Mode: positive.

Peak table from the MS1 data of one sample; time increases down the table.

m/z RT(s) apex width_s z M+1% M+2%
688.287 834 6.7e1 15 - - -
650.407 834 5.0e1 13 - - -
397.175 834 7.4e1 14 2 49 -
761.465 835 1.4e2 7 - - -
576.391 835 4.4e1 7 - - -
737.308 836 6.1e1 6 - - -
665.409 836 5.4e1 4 - - -
710.431 836 5.2e1 3 - - -
753.496 836 4.5e1 3 - - -
703.287 836 1.3e2 14 1 53 -
558.387 836 8.5e1 9 - - -
501.350 836 6.6e1 8 - - -
1002.587 836 6.3e1 3 - - -
140.988 836 5.5e1 9 - - -
399.251 836 5.4e1 5 - - -
650.415 836 5.4e1 4 - - -
613.473 836 4.9e1 6 1 64 -
670.287 837 1.6e2 12 - - -
575.389 837 1.0e2 15 - - -
833.421 837 1.0e2 7 - - -
625.434 837 8.3e1 7 - - -
719.287 837 5.5e1 8 - - -
687.292 837 1.1e2 4 - - -
693.404 837 9.9e1 7 - - -
669.262 837 9.8e1 10 - - -
558.379 837 8.4e1 12 - - -
719.269 837 4.7e1 5 - - -
754.465 838 1.4e2 18 1 50 -
138.977 838 7.1e1 17 - - -
393.273 838 5.1e1 12 - - -
658.477 838 4.8e1 3 - - -
417.194 838 4.6e1 6 - - -
843.470 838 8.9e1 6 1 82 -
837.422 838 5.3e1 4 - - -
763.473 838 4.8e1 6 - - -
375.164 839 7.3e1 6 - - -
602.419 839 6.4e1 3 - - -
685.276 839 5.4e1 16 - - -
638.259 839 5.2e1 7 - - -
641.429 839 4.8e1 14 - - -
739.318 839 4.4e1 7 - - -
775.410 839 8.0e1 9 - - -
870.544 839 7.8e1 13 - - -
719.424 839 5.4e1 5 - - -
1003.587 839 5.4e1 6 - - -
738.476 840 6.8e1 7 - - -
820.467 840 6.8e1 6 - - -
335.147 840 6.8e1 24 - - -
789.493 840 6.6e1 6 - - -
791.423 840 5.8e1 4 - - -
838.505 840 5.5e1 4 - - -
851.410 840 5.4e1 6 - - -
958.560 840 5.3e1 5 - - -
739.337 840 4.4e1 4 - - -
597.401 840 1.6e2 14 1 53 -
621.263 840 1.1e2 16 - - -
665.399 840 7.4e1 5 - - -
881.406 840 6.6e1 5 - - -
497.297 840 5.7e1 7 - - -
805.492 840 5.2e1 11 - - -
794.428 840 4.8e1 9 - - -
514.353 841 9.2e1 7 - - -
753.277 841 8.8e1 9 - - -
645.393 841 7.2e1 5 - - -
487.338 841 6.5e1 4 - - -
710.440 841 6.5e1 5 - - -
787.466 841 6.5e1 4 - - -
697.311 841 5.4e1 5 - - -
280.245 841 5.2e1 5 - - -
772.399 841 4.6e1 4 2 84 -
499.224 841 4.4e1 12 - - -
760.438 841 1.4e2 10 - - -
875.498 841 1.2e2 12 1 58 -
859.479 841 7.2e1 6 - - -
731.383 841 7.0e1 9 1 56 -
674.276 841 6.3e1 8 - - -
704.276 841 5.6e1 7 - - -
724.453 841 4.9e1 6 - - -
712.436 841 4.8e1 8 - - -
352.316 841 4.5e1 15 - - -
772.500 841 4.4e1 5 - - -
279.227 842 1.6e2 16 - - -
609.440 842 1.0e2 8 - - -
529.377 842 6.5e1 5 - - -
963.522 842 6.3e1 7 - - -
280.239 842 5.8e1 8 - - -
490.354 842 5.1e1 18 - - -
657.468 842 5.0e1 7 - - -
587.363 842 5.6e1 4 - - -
688.279 842 5.4e1 3 - - -
775.430 843 7.4e1 4 - - -
782.496 843 5.6e1 7 - - -
705.290 843 8.1e1 6 - - -
745.461 843 7.6e1 4 - - -
771.485 843 7.4e1 8 - - -
786.458 843 6.9e1 5 - - -
789.484 843 6.8e1 5 - - -
719.277 843 5.6e1 6 - - -
760.456 844 1.3e2 9 - - -
623.274 844 9.5e1 15 - - -
